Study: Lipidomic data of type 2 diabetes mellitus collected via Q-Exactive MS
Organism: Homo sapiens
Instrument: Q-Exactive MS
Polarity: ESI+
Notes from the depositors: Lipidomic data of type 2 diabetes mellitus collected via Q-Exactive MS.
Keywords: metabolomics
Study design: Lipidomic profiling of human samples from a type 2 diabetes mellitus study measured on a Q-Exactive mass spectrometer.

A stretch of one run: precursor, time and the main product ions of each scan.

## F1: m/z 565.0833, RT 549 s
59.0611:3 89.0602:6 116.9682:60 118.9838:3 133.0857:4 159.0147:2 184.8553:3 195.0361:100 196.0392:2 268.9496:6 310.9966:6 329.0074:9 371.0542:67 372.0583:4 547.3356:3

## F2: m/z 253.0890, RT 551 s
59.0612:100 92.0192:3 108.9269:30 116.9682:43 126.9372:5 132.9629:8 150.9554:4 168.9839:21 195.0361:45 211.0305:3

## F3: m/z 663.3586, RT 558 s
92.0188:4 92.0239:5 92.9369:3 116.9682:4 184.0733:5 217.0178:100 327.0778:7 383.1409:4 424.4863:3 425.4944:4 426.4943:6 439.2026:13 469.3289:56 470.3336:5 495.2678:20 513.3351:3 551.3204:4 607.3893:4

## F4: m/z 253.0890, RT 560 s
59.0612:100 108.9269:28 116.9682:42 126.9375:4 132.9630:6 150.9553:3 168.9838:18 195.0361:43

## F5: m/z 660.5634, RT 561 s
92.0232:3 116.9681:12 184.0737:3 195.0362:11 237.0825:9 424.4873:100 425.4912:9

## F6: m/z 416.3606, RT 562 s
57.0707:5 71.0861:2 73.0655:2 95.0860:4 119.0857:8 120.0888:2 123.0806:4 135.0804:4 149.0961:4 150.0674:6 151.0752:100 152.0787:11 177.0907:24 178.0946:2 191.1065:24 192.1096:2 205.1223:13 339.3444:9 416.3629:38

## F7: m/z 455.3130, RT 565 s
71.0862:4 92.0190:4 92.0241:6 97.1016:3 147.0654:3 189.0163:5 197.9459:3 238.9976:4 301.1419:17 302.1433:4 413.2661:100 414.2681:52 415.2732:5 455.3110:75

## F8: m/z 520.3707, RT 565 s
59.0612:6 60.0816:11 74.0970:4 89.0602:11 116.9682:66 120.0811:4 133.0857:6 134.9783:2 180.1020:3 195.0360:100 196.0392:2 503.3057:6

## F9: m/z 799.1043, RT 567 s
184.0734:16 217.0179:100 411.0469:24

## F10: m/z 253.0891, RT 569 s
59.0612:100 108.9268:36 116.9681:50 126.9370:6 132.9630:11 150.9557:5 168.9838:24 193.0027:4 195.0359:43

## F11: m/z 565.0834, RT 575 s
89.0602:7 116.9681:63 118.9838:4 133.0858:4 134.9782:3 152.9888:3 159.0147:3 184.8562:3 195.0360:100 196.0391:2 268.9495:6 310.9962:6 329.0067:9 353.0429:2 370.4046:3 371.0540:67 372.0560:3 547.3349:3

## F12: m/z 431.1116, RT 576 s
60.0816:3 69.0705:3 85.0654:2 90.9769:2 92.0197:9 116.9681:100 134.9782:11 152.9896:3 165.0912:3 167.0696:3 195.0361:92 196.0410:2 200.1845:2 237.0826:70 302.3612:2 352.0406:2

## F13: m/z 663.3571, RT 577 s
60.0815:5 86.0970:14 92.0223:7 124.9999:12 184.0733:100 185.0767:24 186.0781:2 217.0178:41 327.0773:3 383.1407:3 426.4929:2 439.2031:5 469.3288:22 495.2663:7 607.3883:4

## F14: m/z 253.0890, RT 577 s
59.0612:100 108.9268:33 116.9681:47 126.9370:6 132.9628:11 150.9559:3 168.9838:22 193.0027:4 195.0359:45

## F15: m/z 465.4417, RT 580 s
58.0659:31 89.0600:2 98.0966:4 112.0760:4 151.1116:6 168.1382:100 169.1406:5

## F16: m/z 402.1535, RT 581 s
69.0453:5 70.0532:14 83.0609:11 92.0201:4 105.0703:5 173.0208:12 188.0680:5 198.0523:4 200.0678:4 212.0679:4 216.0631:5 229.0946:4 241.0946:16 257.0898:4 262.0823:4 267.0737:4 331.1307:3 359.1377:3 374.1472:100 375.1490:6 399.7749:3 402.1525:17

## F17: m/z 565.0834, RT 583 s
58.0660:3 89.0602:8 116.9681:61 118.9838:5 133.0858:4 134.9786:2 159.0146:3 177.1121:2 184.8556:2 192.8972:3 195.0360:100 196.0395:3 268.9495:7 310.9965:6 329.0066:11 353.0413:3 370.4041:9 371.0540:65 371.4063:2 372.0567:3 547.3303:3

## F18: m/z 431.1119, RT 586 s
90.9770:3 92.0222:9 116.9682:100 134.9785:9 152.9880:5 195.0360:64 237.0827:73

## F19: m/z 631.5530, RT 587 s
57.0707:5 59.0612:38 60.0815:4 92.0208:4 125.0711:5 208.1438:8 209.1285:18 218.1281:9 292.2017:39 554.4650:7 572.4782:100 573.4813:15 631.5589:21

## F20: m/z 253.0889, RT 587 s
59.0612:100 108.9269:31 116.9682:48 126.9371:6 132.9630:9 168.9839:21 195.0361:42

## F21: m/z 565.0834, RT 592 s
89.0602:7 116.9682:58 118.9839:3 133.0860:3 134.9786:2 159.0147:3 184.8557:3 192.8967:3 195.0361:100 196.0393:3 268.9496:8 310.9963:6 329.0072:11 353.0432:3 370.4037:8 371.0541:61 372.0574:3

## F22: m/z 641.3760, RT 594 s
92.0214:3 111.0920:14 116.9682:74 134.9786:2 152.9890:3 195.0361:100

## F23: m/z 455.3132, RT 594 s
57.0707:3 67.9380:3 71.0861:4 89.0602:3 90.8637:3 92.0222:10 107.8487:3 186.8990:3 201.2480:3 248.7460:3 293.8301:3 301.1413:11 413.2657:100 414.2703:47 455.3118:66

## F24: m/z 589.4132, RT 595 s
59.0612:100 60.0816:13 209.1292:2 251.0456:3 292.2015:5 307.1092:4 363.1708:7 419.2339:3 475.2966:3 534.3700:4 572.4776:21

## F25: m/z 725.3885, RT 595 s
86.0970:3 116.9682:68 152.9891:3 184.0733:22 195.0361:100 196.0397:2

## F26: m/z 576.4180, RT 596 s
57.0707:9 251.0464:62 307.1092:65 308.1122:3 363.1715:100 364.1750:8 419.2345:36 475.2969:60 476.2997:7 520.3549:73 521.3563:11

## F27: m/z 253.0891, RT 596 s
59.0612:100 92.0211:3 108.9269:29 116.9682:46 126.9372:5 132.9630:8 150.9560:3 168.9839:18 195.0360:38 211.0313:3

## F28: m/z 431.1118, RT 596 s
90.9769:2 92.0195:4 92.0251:3 116.9682:100 134.9783:9 195.0360:82 237.0828:74

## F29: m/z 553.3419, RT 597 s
57.0706:9 59.0611:4 67.0549:3 69.0704:5 71.0861:2 81.0705:3 83.0863:2 85.1015:2 89.0601:2 92.0215:15 93.0708:2 95.0858:5 97.1019:2 107.0859:3 109.1015:4 119.0854:3 121.1012:2 256.3010:3 310.3472:3 441.2174:11 497.2788:100 498.2864:15

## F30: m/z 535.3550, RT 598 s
57.0707:17 60.0816:5 88.0761:2 251.0465:100 252.0499:5 307.1093:67 308.1129:4 363.1717:97 364.1756:8 419.2346:42 420.2368:5 475.2971:43 476.2998:5

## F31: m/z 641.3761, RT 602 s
59.0612:6 104.1075:3 111.0920:27 116.9682:67 134.9788:2 152.9893:2 195.0361:100 196.0398:3 361.2321:19 599.4288:11 600.4301:6

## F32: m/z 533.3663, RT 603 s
59.0612:16 92.0209:2 95.0859:2 116.9682:46 134.9790:3 195.0361:100 196.0392:3 235.0784:37 475.3118:11

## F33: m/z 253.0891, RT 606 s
59.0612:100 108.9267:3 116.9682:40 134.9791:2 168.9839:3 195.0361:42

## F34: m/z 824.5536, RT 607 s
60.0816:4 71.0737:3 86.0970:28 104.1077:2 124.9998:9 146.9816:10 184.0732:100 185.0770:3 630.1949:3 641.5114:12 642.5113:2 756.5529:7 757.5530:2 765.5018:3 788.5821:4

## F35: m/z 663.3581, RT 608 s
57.0707:3 59.0613:9 92.0217:9 184.0733:8 217.0179:100 218.0211:2 327.0774:6 383.1396:2 439.2031:8 469.2658:3 469.3292:65 469.3961:2 470.3325:9 495.2659:10 551.3322:3 607.3921:5

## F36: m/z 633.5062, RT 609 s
59.0612:9 67.9309:1 81.0706:1 92.0224:5 95.0863:1 104.1203:1 195.0378:1 288.9989:1 337.2357:3 339.2502:14 351.2506:1 353.2655:22 354.2708:2 438.5045:2 439.3106:1 491.5562:1 633.5067:100

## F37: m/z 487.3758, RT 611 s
57.0708:3 59.0613:3 69.0704:3 71.0863:3 73.0290:3 81.0701:3 111.0444:3 166.8367:3 170.0405:3 250.9945:3 290.1351:3 427.0108:3 487.3761:100

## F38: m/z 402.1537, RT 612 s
69.0454:5 70.0533:21 83.0610:12 84.0688:3 105.0702:4 108.0812:3 118.0653:4 120.0812:3 173.0205:4 188.0689:5 200.0681:8 212.0679:9 216.0622:7 229.0946:8 241.0938:22 257.0903:5 262.0827:3 267.0746:5 359.1304:3 374.1474:100 375.1502:3 402.1530:18

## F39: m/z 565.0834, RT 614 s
89.0602:8 116.9682:59 118.9839:5 133.0860:4 134.9786:2 159.0146:2 184.8564:3 195.0360:100 268.9492:7 310.9961:6 329.0072:9 353.0430:3 370.4045:2 371.0540:69 372.0571:3

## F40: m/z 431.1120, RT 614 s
85.0653:3 116.9682:100 134.9786:7 152.9888:3 165.0912:8 195.0360:91 196.0399:3 237.0828:74

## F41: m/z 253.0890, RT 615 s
59.0612:100 108.9269:29 116.9683:46 126.9372:4 132.9629:7 150.9555:3 168.9840:19 193.0022:4 195.0361:35

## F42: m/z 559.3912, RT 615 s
55.9257:3 57.0707:9 92.0196:5 92.0256:3 100.1124:4 185.0358:15 261.0669:16 279.0779:19 317.1298:11 335.1405:50 336.1455:3 391.2031:98 392.2051:8 447.2656:52 448.2689:2 503.3288:100 504.3315:13

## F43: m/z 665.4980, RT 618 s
59.0612:100 60.0816:2 92.0229:10 120.0809:39 180.1014:21 217.0181:9 242.1054:4 243.0889:2 326.1608:9 470.3321:2 606.4396:28

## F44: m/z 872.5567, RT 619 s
86.0970:21 124.9998:9 184.0733:100 872.5511:10

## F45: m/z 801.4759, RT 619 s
86.0972:4 92.0202:2 116.9682:65 120.0809:2 184.0732:31 195.0360:100 196.0400:3 217.0178:4

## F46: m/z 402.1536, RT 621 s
69.0453:5 70.0532:11 83.0610:10 84.0687:3 89.0602:4 92.0196:5 105.0704:5 108.0812:4 118.0652:3 133.0856:4 173.0208:5 200.0676:4 212.0680:9 216.0623:5 229.0940:4 241.0946:14 257.0890:9 267.0727:5 331.1290:5 374.1473:100 375.1504:4 402.1537:15

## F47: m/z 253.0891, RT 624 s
59.0612:100 108.9270:27 116.9682:45 126.9374:5 132.9629:8 150.9560:3 168.9840:18 193.0024:3 195.0362:45

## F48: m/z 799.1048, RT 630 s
86.0970:4 184.0732:20 217.0178:100 218.0202:2 411.0464:23

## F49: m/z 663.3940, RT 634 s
57.0704:2 70.0697:2 90.0629:2 96.9320:2 117.0540:2 123.1584:3 125.0010:2 148.9613:2 184.0733:5 210.0643:2 217.0179:100 283.0175:3 327.0763:4 361.7041:3 383.1400:10 439.2035:13 469.3260:11 495.2648:19 551.3256:3 607.3945:5

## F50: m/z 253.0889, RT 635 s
59.0612:100 108.9268:22 116.9681:39 126.9370:3 132.9625:6 168.9838:15 195.0360:48

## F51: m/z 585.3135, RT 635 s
73.0290:2 89.0603:3 92.0216:12 116.9682:80 195.0360:100

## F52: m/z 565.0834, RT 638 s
89.0601:6 116.9681:58 118.9838:4 133.0862:2 159.0148:4 184.8554:3 192.8973:2 195.0360:100 196.0397:2 211.1802:4 268.9492:7 310.9966:7 329.0068:8 353.0431:4 371.0540:66 372.0563:3

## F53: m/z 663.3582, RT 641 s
92.0198:2 184.0730:3 217.0178:100 327.0786:3 329.1717:2 383.1380:3 439.2016:7 469.3286:58 470.3321:3 495.2651:10 607.3893:5

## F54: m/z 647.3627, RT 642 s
59.0613:5 92.0192:12 92.0255:6 98.0964:2 187.0364:91 217.0177:25 273.3295:2 341.3223:2 453.3333:100 454.3357:8 454.5169:2 509.2628:2

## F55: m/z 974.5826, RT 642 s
86.0970:15 92.0216:4 124.9998:9 184.0733:100 780.5538:28 781.5538:4

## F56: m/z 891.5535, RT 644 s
71.0736:5 86.0970:30 146.9817:29 184.0739:6 474.4720:2 514.4597:68 515.4603:10 638.4525:27 639.4548:4 697.5254:100 698.5290:13

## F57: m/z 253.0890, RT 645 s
59.0612:100 92.0227:2 108.9268:35 116.9681:46 126.9370:5 132.9628:11 150.9556:5 168.9838:23 195.0361:44 211.0313:4

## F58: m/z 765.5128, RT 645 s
71.0737:3 86.0970:51 92.0173:3 92.0234:11 104.1073:2 124.9996:4 146.9818:35 184.0733:55 514.4589:88 515.4616:14 638.4481:34 639.4522:7 697.4057:4 697.5243:100 698.5269:15

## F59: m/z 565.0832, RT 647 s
89.0602:5 116.9681:57 118.9836:4 133.0858:3 134.9786:2 152.9886:2 159.0151:3 184.8556:2 195.0360:100 196.0394:2 268.9495:6 310.9964:5 329.0074:10 353.0431:3 371.0539:74 372.0570:4

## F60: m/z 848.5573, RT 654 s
60.0816:3 86.0970:20 92.0194:5 125.0000:10 184.0733:100 848.5587:11

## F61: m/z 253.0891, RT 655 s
59.0612:100 108.9268:30 116.9682:45 126.9375:5 132.9630:10 150.9558:4 168.9840:24 195.0361:47 211.0314:3

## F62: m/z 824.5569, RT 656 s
60.0816:4 86.0970:18 125.0000:11 184.0733:100 630.1871:2 788.5784:3 824.5568:9

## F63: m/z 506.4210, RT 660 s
57.0706:4 59.0612:31 60.0816:100 71.0861:10 85.1016:5 92.0203:5 149.0234:4 154.0883:2 160.8629:2 421.4323:2
